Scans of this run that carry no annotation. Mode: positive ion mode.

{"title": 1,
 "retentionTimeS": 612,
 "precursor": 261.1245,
 "mzs": [91.859, 147.066, 175.057, 176.059, 188.065, 245.116, 247.119, 248.124, 258.919, 261.126],
 "intensities": [106, 218, 999, 128, 165, 107, 196, 313, 106, 146]}

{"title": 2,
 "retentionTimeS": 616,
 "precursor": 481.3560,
 "mzs": [226.943, 263.192, 264.195, 265.195, 268.160, 312.171, 313.174, 314.178, 345.123, 481.359],
 "intensities": [161, 649, 150, 171, 115, 118, 363, 154, 113, 999]}

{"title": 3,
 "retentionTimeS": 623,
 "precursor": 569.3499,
 "mzs": [76.038, 127.123, 158.958, 160.968, 203.068, 226.944, 413.435, 516.545, 566.536, 567.369],
 "intensities": [165, 132, 140, 135, 165, 999, 155, 157, 130, 132]}

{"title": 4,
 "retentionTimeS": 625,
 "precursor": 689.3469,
 "mzs": [161.104, 263.191, 264.193, 313.173, 314.176, 315.171, 553.375, 554.379, 555.378, 556.385],
 "intensities": [61, 75, 59, 765, 144, 134, 999, 530, 128, 61]}

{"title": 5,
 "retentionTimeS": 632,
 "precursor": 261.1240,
 "mzs": [117.064, 147.064, 175.059, 175.173, 176.061, 188.066, 189.065, 245.108, 246.122, 261.126],
 "intensities": [94, 198, 999, 117, 161, 157, 94, 142, 104, 377]}

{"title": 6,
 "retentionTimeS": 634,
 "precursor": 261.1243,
 "mzs": [146.058, 147.061, 172.073, 175.059, 176.058, 189.073, 245.122, 249.139, 259.121, 261.124],
 "intensities": [265, 126, 96, 999, 104, 125, 90, 90, 96, 352]}

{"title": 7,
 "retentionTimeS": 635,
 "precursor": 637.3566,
 "mzs": [158.960, 226.945, 227.954, 362.911, 430.903, 567.317, 569.370, 570.373, 571.376, 572.378],
 "intensities": [143, 497, 35, 64, 37, 27, 999, 343, 111, 44]}

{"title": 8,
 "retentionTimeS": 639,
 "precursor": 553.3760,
 "mzs": [159.066, 263.190, 263.894, 312.161, 313.173, 314.175, 315.175, 518.319, 551.341, 553.376],
 "intensities": [22, 57, 25, 34, 999, 169, 43, 23, 45, 189]}

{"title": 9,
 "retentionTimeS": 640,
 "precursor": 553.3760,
 "mzs": [226.948, 263.193, 264.193, 312.161, 313.173, 313.953, 314.177, 315.172, 551.335, 553.375],
 "intensities": [41, 53, 47, 59, 999, 31, 257, 86, 43, 283]}

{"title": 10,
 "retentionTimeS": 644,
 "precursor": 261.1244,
 "mzs": [144.060, 146.053, 147.064, 172.078, 175.058, 176.064, 188.067, 231.266, 248.126, 261.125],
 "intensities": [180, 180, 302, 175, 999, 260, 262, 178, 220, 188]}

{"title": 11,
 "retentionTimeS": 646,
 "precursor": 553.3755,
 "mzs": [182.993, 226.941, 263.193, 294.243, 313.171, 314.176, 315.170, 349.177, 551.343, 553.370],
 "intensities": [48, 62, 88, 52, 999, 136, 79, 52, 62, 367]}

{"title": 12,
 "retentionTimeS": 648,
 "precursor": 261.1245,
 "mzs": [93.052, 175.058, 176.062, 187.915, 190.075, 232.099, 233.106, 246.110, 248.124, 261.123],
 "intensities": [123, 999, 227, 134, 149, 125, 114, 123, 207, 483]}

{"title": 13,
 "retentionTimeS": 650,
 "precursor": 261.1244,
 "mzs": [71.011, 136.127, 146.057, 175.059, 176.063, 177.065, 188.065, 247.115, 258.897, 261.127],
 "intensities": [149, 140, 158, 999, 206, 142, 231, 215, 188, 215]}

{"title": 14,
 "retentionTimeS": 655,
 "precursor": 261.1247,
 "mzs": [91.052, 93.054, 146.053, 147.067, 158.054, 174.048, 175.059, 189.075, 245.109, 261.122],
 "intensities": [257, 261, 313, 702, 365, 277, 999, 245, 249, 517]}

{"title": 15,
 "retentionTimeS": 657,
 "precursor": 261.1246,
 "mzs": [147.068, 175.058, 176.063, 188.066, 212.112, 218.107, 235.014, 247.124, 248.130, 261.125],
 "intensities": [208, 999, 98, 130, 96, 112, 105, 99, 117, 378]}

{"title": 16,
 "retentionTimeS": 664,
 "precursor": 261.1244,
 "mzs": [111.865, 130.064, 146.053, 147.063, 162.065, 175.057, 188.065, 200.095, 246.119, 261.122],
 "intensities": [230, 182, 266, 589, 248, 999, 329, 197, 168, 939]}

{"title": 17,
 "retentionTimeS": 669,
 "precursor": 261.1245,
 "mzs": [128.058, 130.062, 147.063, 175.057, 176.071, 188.067, 230.097, 231.154, 248.125, 261.124],
 "intensities": [222, 235, 444, 999, 266, 323, 247, 235, 276, 596]}

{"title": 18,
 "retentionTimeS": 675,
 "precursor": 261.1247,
 "mzs": [133.051, 138.155, 175.057, 176.061, 190.077, 230.082, 232.084, 245.114, 246.116, 261.125],
 "intensities": [164, 157, 999, 287, 137, 139, 187, 155, 150, 446]}

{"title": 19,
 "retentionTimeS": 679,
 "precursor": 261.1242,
 "mzs": [118.972, 148.072, 163.812, 168.078, 175.058, 188.066, 202.078, 245.119, 248.119, 261.123],
 "intensities": [150, 163, 139, 139, 999, 143, 133, 145, 272, 216]}

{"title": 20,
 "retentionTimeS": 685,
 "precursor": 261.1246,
 "mzs": [130.028, 146.056, 175.059, 176.061, 188.063, 190.113, 210.866, 217.080, 248.119, 261.126],
 "intensities": [185, 176, 999, 393, 390, 191, 211, 176, 278, 542]}

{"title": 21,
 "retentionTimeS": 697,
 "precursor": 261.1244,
 "mzs": [46.989, 121.085, 122.844, 130.060, 147.063, 175.057, 176.061, 233.117, 245.116, 261.124],
 "intensities": [174, 161, 166, 281, 263, 999, 281, 156, 208, 794]}

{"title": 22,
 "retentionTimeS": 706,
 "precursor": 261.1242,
 "mzs": [99.137, 125.033, 142.826, 160.065, 175.057, 188.067, 190.086, 228.146, 246.107, 261.123],
 "intensities": [170, 161, 159, 184, 999, 186, 161, 164, 217, 351]}

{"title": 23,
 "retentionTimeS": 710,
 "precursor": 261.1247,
 "mzs": [81.894, 98.045, 172.077, 175.057, 176.841, 188.067, 202.071, 244.104, 259.108, 261.124],
 "intensities": [173, 171, 182, 999, 184, 173, 173, 289, 193, 413]}

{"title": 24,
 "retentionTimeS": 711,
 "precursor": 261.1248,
 "mzs": [149.129, 175.060, 176.060, 177.060, 188.059, 189.075, 200.107, 233.100, 237.009, 261.125],
 "intensities": [197, 999, 334, 230, 179, 188, 194, 182, 191, 486]}

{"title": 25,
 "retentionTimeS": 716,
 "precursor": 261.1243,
 "mzs": [123.081, 147.064, 148.077, 175.059, 176.060, 188.064, 201.109, 212.965, 248.123, 261.121],
 "intensities": [213, 232, 191, 999, 461, 216, 204, 229, 340, 452]}

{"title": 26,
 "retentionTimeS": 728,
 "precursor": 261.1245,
 "mzs": [132.039, 175.056, 187.062, 188.071, 217.092, 224.102, 226.099, 232.101, 248.120, 261.127],
 "intensities": [118, 999, 110, 237, 136, 114, 151, 193, 136, 570]}

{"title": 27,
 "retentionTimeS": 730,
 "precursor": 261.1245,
 "mzs": [104.898, 130.064, 133.023, 159.063, 175.056, 176.064, 188.062, 244.111, 248.121, 261.124],
 "intensities": [116, 114, 130, 124, 999, 187, 215, 122, 199, 235]}

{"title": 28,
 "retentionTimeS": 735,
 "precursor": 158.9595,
 "mzs": [106.063, 107.056, 115.053, 117.042, 117.055, 131.055, 144.075, 145.072, 146.079, 146.113],
 "intensities": [207, 179, 276, 161, 161, 282, 259, 852, 999, 239]}

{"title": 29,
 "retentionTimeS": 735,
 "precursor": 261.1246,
 "mzs": [105.053, 117.047, 130.060, 146.056, 175.058, 176.060, 202.078, 216.062, 248.124, 261.121],
 "intensities": [176, 187, 182, 297, 999, 253, 171, 165, 223, 842]}

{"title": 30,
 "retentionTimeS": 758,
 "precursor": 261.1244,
 "mzs": [59.916, 144.072, 147.060, 159.078, 175.059, 188.066, 235.267, 258.740, 259.128, 261.124],
 "intensities": [128, 141, 320, 126, 999, 234, 149, 136, 136, 488]}

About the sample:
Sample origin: Pseudomonas aeruginosa
Instrument: maXis
This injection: extract: crude extract; method: maXis; strain: clinical isolate
Dataset: Pseudomonas aeruginosa clinic isolates crude extraction Dataset
